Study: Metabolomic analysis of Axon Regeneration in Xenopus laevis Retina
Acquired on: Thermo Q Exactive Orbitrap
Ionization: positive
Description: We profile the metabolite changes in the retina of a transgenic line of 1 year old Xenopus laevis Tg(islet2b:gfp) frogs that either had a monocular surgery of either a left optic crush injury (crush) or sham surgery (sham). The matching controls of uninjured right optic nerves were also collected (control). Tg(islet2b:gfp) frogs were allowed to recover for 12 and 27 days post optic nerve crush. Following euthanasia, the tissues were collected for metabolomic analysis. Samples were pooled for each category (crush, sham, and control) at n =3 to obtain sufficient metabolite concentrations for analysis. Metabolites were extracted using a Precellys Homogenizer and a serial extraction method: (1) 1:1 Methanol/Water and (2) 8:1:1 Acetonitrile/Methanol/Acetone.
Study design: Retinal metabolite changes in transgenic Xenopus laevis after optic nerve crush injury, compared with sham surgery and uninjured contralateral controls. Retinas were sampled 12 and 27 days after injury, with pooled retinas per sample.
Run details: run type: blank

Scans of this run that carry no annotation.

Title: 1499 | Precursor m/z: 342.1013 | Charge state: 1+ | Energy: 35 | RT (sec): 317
#Peak m/z,INTENSITY
87.0446,28
90.9771,37
91.8618,27
164.9207,27
301.0748,999
342.1016,147

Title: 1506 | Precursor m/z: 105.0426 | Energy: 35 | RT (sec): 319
#Peak m/z,INTENSITY
58.9773,33
64.0165,999
80.9815,42
81.0718,38

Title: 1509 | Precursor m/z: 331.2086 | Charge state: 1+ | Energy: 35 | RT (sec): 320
#Peak m/z,INTENSITY
90.9771,11
91.8616,5
331.2086,999

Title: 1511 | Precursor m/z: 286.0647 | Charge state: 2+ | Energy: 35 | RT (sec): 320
#Peak m/z,INTENSITY
53.0393,51
60.0815,50
72.0814,43
153.0698,44
154.0776,91
184.0340,156
185.0419,140
186.0497,523
187.0529,75
201.0366,98
217.0136,44
233.0086,757
234.0119,89
262.0809,48
294.0703,999
295.0738,186
310.0475,577
311.0505,98

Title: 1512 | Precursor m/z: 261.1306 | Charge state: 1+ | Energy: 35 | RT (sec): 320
#Peak m/z,INTENSITY
57.0706,21
59.0498,40
81.0554,20
103.0756,24
121.0857,19
139.0865,32
148.9770,21
158.9672,24
187.8822,19
196.1179,20
203.0234,25
219.0566,22
220.0127,31
220.2057,38
221.0340,43
237.9089,33
248.2267,22
261.1303,999

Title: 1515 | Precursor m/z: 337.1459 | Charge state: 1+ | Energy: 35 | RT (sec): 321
#Peak m/z,INTENSITY
57.0707,29
59.0611,999
71.0862,30
85.1017,28
103.0756,54
219.0569,24
279.0928,188

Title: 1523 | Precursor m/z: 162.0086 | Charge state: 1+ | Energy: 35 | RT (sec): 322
#Peak m/z,INTENSITY
62.9297,42
72.0815,34
79.9562,55
103.9559,21
120.9821,57
121.9663,68
138.9926,999
144.9821,38
162.0086,731

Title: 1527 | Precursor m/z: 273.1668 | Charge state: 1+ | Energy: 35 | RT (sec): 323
#Peak m/z,INTENSITY
273.1356,8
273.1667,999
273.1977,6

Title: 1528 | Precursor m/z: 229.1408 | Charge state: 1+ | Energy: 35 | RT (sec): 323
#Peak m/z,INTENSITY
59.0611,10
77.0038,10
81.0519,15
91.8638,22
158.9432,11
188.0243,26
188.0894,11
206.0340,12
206.0432,11
229.1408,999

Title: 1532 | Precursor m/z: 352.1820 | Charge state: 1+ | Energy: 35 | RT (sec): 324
#Peak m/z,INTENSITY
74.0970,999
201.0460,28
219.0567,134
279.0928,752

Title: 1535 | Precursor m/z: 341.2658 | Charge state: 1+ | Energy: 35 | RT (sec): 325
#Peak m/z,INTENSITY
56.9699,18
62.0611,19
70.9717,20
90.9770,44
91.8609,27
91.8635,56
104.9287,24
164.9203,37
168.1530,20
187.1025,22
229.9234,38
241.8375,24
248.0581,26
301.0746,177
318.8549,30
341.2656,999

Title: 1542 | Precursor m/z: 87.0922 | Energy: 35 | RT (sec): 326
#Peak m/z,INTENSITY
70.0657,380
87.0922,999

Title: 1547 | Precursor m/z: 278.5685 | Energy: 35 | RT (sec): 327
#Peak m/z,INTENSITY
154.0776,36
173.0513,20
186.0498,39
201.0461,313
219.0567,999
242.0726,25

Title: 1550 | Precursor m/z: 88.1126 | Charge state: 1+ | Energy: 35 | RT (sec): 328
#Peak m/z,INTENSITY
53.0030,13
56.0502,18
58.0658,10
60.0815,16
70.0658,40
88.1125,999

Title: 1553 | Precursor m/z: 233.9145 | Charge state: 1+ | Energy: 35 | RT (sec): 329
#Peak m/z,INTENSITY
57.0342,122
59.0499,53
62.9297,36
83.0496,23
101.0599,22
111.0443,57
151.8616,46
155.0700,81
169.8720,77
173.0806,169
187.8826,999
192.1747,22
192.8878,52
197.8784,21
210.8986,860
217.1068,320
229.9293,26
233.9145,394

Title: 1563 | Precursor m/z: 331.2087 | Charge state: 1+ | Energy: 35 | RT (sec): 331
#Peak m/z,INTENSITY
90.9772,6
91.8613,8
91.8638,8
98.9846,6
273.1661,5
331.2085,999

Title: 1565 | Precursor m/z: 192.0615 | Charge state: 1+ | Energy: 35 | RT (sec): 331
#Peak m/z,INTENSITY
68.9828,66
74.0607,53
82.0143,145
86.9932,133
100.0247,257
105.0035,106
110.0089,168
118.0351,72
119.0493,139
123.0404,124
128.0192,999
141.0507,38
146.0296,195
148.0967,56
149.0133,84
151.0350,666
169.0456,71
170.0660,40

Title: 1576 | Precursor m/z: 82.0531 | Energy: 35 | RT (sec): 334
#Peak m/z,INTENSITY
53.9982,647
54.0346,291
55.0016,759
55.0379,693
61.9395,272
64.0708,268
82.0530,999

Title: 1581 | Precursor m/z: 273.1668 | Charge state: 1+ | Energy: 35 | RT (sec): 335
#Peak m/z,INTENSITY
273.1357,7
273.1667,999
273.1977,8

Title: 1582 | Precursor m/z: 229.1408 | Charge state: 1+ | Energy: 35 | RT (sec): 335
#Peak m/z,INTENSITY
69.0815,11
91.8625,32
94.0073,14
95.0345,12
130.9922,15
158.9935,13
188.0897,14
229.1408,999

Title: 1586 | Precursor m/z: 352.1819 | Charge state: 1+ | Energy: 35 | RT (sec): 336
#Peak m/z,INTENSITY
74.0971,999
201.0461,36
219.0567,140
279.0929,775

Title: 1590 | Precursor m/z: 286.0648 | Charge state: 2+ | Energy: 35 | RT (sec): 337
#Peak m/z,INTENSITY
60.0815,63
87.6640,75
154.0777,70
184.0342,86
185.0417,92
186.0498,403
201.0368,86
233.0086,555
234.0121,63
251.2006,89
269.2111,49
286.0638,226
294.0702,999
295.0738,161
310.0474,658
311.0511,117
323.7395,47
441.6597,46

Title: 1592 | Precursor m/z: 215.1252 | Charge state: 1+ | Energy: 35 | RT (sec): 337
#Peak m/z,INTENSITY
84.0813,44
112.1123,7
127.1230,9
129.1387,10
215.1252,999

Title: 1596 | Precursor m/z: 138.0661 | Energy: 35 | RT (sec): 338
#Peak m/z,INTENSITY
59.0499,385
62.0449,302
80.8841,352
93.0702,359
93.9505,345
94.0048,328
96.0448,488
97.0397,352
97.0764,999
102.0154,337
120.0809,816
121.1013,367
124.0392,560

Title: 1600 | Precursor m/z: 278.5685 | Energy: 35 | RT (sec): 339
#Peak m/z,INTENSITY
154.0775,77
173.0512,21
185.0418,37
186.0496,83
201.0460,299
219.0566,999
242.0726,25

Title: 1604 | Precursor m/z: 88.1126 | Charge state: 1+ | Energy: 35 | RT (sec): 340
#Peak m/z,INTENSITY
53.0029,15
56.0502,11
58.0659,14
60.0815,24
70.0658,46
88.1125,999

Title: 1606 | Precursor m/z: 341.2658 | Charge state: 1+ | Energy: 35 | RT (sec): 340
#Peak m/z,INTENSITY
73.0102,13
73.9111,11
74.0970,16
91.8633,43
131.0939,15
158.9586,17
159.1992,14
227.9252,16
247.7594,14
294.9052,15
301.0751,155
318.8565,17
336.8250,15
341.2656,999

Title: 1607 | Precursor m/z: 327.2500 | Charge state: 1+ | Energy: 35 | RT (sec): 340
#Peak m/z,INTENSITY
58.0659,22
59.0499,320
60.0532,55
91.8629,21
98.9845,70
117.0912,113
118.0946,28
175.1324,22
176.1361,31
224.8991,30
247.9152,25
262.8781,23
280.8120,58
280.8895,23
303.8274,36
309.2285,22
310.2301,55
327.2501,999

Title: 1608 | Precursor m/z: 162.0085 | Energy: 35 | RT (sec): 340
#Peak m/z,INTENSITY
72.0813,24
120.9822,53
121.9661,40
130.0648,30
138.9925,999
144.9820,37
162.0085,826

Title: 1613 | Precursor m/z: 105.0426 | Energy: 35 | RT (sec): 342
#Peak m/z,INTENSITY
60.0871,25
64.0165,999
83.0184,28
87.1004,25
91.8625,39

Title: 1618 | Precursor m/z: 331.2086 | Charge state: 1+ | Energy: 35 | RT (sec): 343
#Peak m/z,INTENSITY
50.9095,6
61.9657,7
62.0501,7
70.9556,7
75.9454,7
87.9232,7
90.9771,16
91.8618,14
107.0746,10
125.9452,8
139.9840,8
152.8655,8
205.0582,9
219.1744,11
255.9140,10
306.9285,9
324.3765,8
331.2086,999

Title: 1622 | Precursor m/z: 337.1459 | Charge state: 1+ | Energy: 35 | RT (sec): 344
#Peak m/z,INTENSITY
57.0706,27
59.0611,999
71.0862,28
85.1016,26
103.0756,65
219.0568,33
279.0929,163

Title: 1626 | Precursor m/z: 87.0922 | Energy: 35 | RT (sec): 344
#Peak m/z,INTENSITY
59.0460,81
70.0657,380
74.0971,79
77.9857,91
87.0922,999

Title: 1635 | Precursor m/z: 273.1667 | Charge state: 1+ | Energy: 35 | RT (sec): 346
#Peak m/z,INTENSITY
273.1357,7
273.1667,999
273.1977,7

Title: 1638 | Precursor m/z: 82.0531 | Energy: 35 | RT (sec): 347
#Peak m/z,INTENSITY
53.9982,619
55.0016,852
55.0379,999
82.0528,639

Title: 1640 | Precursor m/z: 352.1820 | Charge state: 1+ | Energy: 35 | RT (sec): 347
#Peak m/z,INTENSITY
74.0970,999
201.0461,34
219.0567,131
279.0929,814

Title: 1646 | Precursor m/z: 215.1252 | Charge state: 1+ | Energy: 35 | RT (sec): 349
#Peak m/z,INTENSITY
84.0813,28
127.1230,6
129.1384,6
141.1384,5
215.1252,999

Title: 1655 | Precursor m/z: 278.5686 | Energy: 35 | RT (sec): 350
#Peak m/z,INTENSITY
154.0775,80
173.0511,23
185.0418,31
186.0495,88
201.0460,329
219.0566,999
242.0724,34

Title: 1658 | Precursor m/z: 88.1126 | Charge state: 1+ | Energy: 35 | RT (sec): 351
#Peak m/z,INTENSITY
53.0030,16
56.0503,14
58.0659,18
60.0816,22
70.0658,50
88.1126,999

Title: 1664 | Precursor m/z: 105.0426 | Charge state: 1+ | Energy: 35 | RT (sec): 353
#Peak m/z,INTENSITY
64.0164,999
73.0524,47
74.0039,42
74.9328,39
81.0453,45
88.9974,46

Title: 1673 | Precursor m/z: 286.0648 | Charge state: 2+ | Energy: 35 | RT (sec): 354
#Peak m/z,INTENSITY
60.0815,94
87.6643,61
91.8618,108
152.0619,65
154.0777,111
184.0341,135
185.0417,152
186.0497,480
187.0530,72
195.1382,56
201.0366,104
233.0086,730
234.0120,67
251.2004,60
286.0638,94
294.0704,999
295.0737,124
310.0474,515

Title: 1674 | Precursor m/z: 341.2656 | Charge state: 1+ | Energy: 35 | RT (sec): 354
#Peak m/z,INTENSITY
62.0900,34
72.9153,27
74.0970,67
79.9990,28
110.0786,37
110.9119,36
196.0949,35
197.2458,33
221.1998,33
238.9143,34
301.0745,156
332.8039,32
341.2656,999

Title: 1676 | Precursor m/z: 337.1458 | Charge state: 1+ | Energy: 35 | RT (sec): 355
#Peak m/z,INTENSITY
57.0706,36
59.0611,999
71.0862,39
85.1017,35
103.0756,71
219.0568,30
279.0928,196

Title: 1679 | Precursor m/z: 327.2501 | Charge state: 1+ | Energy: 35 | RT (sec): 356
#Peak m/z,INTENSITY
57.0343,45
59.0499,483
60.0532,86
91.8634,94
98.9845,140
117.0911,133
118.0946,41
159.0734,32
183.0518,32
224.8991,60
227.8780,33
280.8117,39
282.1016,45
303.8289,36
310.2300,82
323.8751,38
324.2097,33
327.2501,999

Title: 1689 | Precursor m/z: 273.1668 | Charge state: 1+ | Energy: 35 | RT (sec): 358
#Peak m/z,INTENSITY
273.1363,7
273.1667,999

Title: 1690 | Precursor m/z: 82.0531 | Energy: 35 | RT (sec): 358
#Peak m/z,INTENSITY
53.9982,999
54.0346,663

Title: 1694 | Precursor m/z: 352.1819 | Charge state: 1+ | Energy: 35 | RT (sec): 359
#Peak m/z,INTENSITY
74.0970,999
201.0461,22
219.0566,107
279.0929,772

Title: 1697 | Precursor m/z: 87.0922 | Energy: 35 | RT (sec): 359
#Peak m/z,INTENSITY
67.9695,102
70.0657,293
81.0402,103
87.0921,999

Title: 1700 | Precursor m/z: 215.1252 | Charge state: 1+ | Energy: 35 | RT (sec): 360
#Peak m/z,INTENSITY
84.0813,35
129.1386,6
215.1252,999

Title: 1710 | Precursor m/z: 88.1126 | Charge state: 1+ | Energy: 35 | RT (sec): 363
#Peak m/z,INTENSITY
53.0030,16
56.0502,13
58.0659,12
60.0815,21
70.0658,43
88.1126,999

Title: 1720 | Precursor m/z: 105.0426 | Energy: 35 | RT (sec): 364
#Peak m/z,INTENSITY
58.0658,37
62.0608,54
64.0164,999
69.0972,39
81.0060,37
81.0700,35

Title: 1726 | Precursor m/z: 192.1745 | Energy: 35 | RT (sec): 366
#Peak m/z,INTENSITY
59.0498,86
68.9828,30
74.0606,49
82.0142,72
86.9931,62
100.0246,186
105.0034,57
110.0089,160
118.0350,33
119.0492,174
123.0403,94
128.0192,999
146.0295,185
148.0967,51
151.0351,838
169.0455,75
170.0662,29
192.1743,593

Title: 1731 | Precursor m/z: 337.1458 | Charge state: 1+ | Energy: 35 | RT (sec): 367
#Peak m/z,INTENSITY
57.0343,27
57.0706,30
59.0611,999
71.0862,53
85.1016,36
103.0757,93
157.1223,21
179.1274,23
219.0569,20
279.0928,197

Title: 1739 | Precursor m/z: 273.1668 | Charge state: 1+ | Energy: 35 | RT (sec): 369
#Peak m/z,INTENSITY
273.1357,8
273.1420,5
273.1667,999
273.1977,6

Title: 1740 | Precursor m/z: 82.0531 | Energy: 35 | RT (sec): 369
#Peak m/z,INTENSITY
53.9982,739
54.0345,360
55.0015,570
55.0379,999

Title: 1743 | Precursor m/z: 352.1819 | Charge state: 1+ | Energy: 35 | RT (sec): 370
#Peak m/z,INTENSITY
74.0971,999
201.0463,31
219.0568,150
279.0930,741

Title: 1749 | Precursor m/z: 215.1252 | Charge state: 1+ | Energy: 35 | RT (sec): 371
#Peak m/z,INTENSITY
84.0813,13
215.1252,999

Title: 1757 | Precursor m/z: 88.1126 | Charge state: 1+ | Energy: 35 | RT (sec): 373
#Peak m/z,INTENSITY
53.0030,15
56.0503,12
58.0659,19
60.0816,30
70.0658,61
71.0498,7
88.1126,999

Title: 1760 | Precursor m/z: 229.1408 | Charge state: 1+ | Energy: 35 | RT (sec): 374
#Peak m/z,INTENSITY
54.9838,47
56.0208,40
74.9296,53
80.0944,46
90.9888,49
91.8620,77
93.9429,54
100.0071,56
106.0629,53
119.9139,63
130.0602,48
131.1250,54
133.9224,55
158.8272,64
158.8847,63
195.9296,54
229.1410,999

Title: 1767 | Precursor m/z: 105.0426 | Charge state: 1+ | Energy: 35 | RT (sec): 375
#Peak m/z,INTENSITY
64.0165,999
97.8915,61
